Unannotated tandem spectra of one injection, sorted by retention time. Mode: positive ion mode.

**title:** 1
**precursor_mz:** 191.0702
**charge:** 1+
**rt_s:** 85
84.9595 ... 7
105.0699 ... 7
131.0618 ... 7
149.0603 ... 12
164.0703 ... 13
167.9781 ... 9
173.0589 ... 10
174.1020 ... 9
191.0687 ... 100

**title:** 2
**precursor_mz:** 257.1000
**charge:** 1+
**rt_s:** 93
84.0448 ... 34
88.0160 ... 5
140.0681 ... 18
257.0997 ... 100

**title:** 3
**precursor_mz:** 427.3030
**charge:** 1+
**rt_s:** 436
91.9127 ... 12
217.1125 ... 8
379.9525 ... 9
427.3044 ... 100

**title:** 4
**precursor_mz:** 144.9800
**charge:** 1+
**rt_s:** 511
62.9295 ... 17
103.9556 ... 11
121.9662 ... 100
144.9821 ... 5

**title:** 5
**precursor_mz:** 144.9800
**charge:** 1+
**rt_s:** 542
62.9294 ... 18
103.9556 ... 11
121.9661 ... 100
144.9822 ... 5

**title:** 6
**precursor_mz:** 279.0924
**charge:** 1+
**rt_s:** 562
124.0869 ... 7
156.0118 ... 7
191.1753 ... 5
219.0573 ... 13
279.0928 ... 100

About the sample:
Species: Homo sapiens
MS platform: Q Exactive
Time: 19:00 h
Extract: 80% methanol
Material: saliva
Data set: SEED - Saliva Dataset
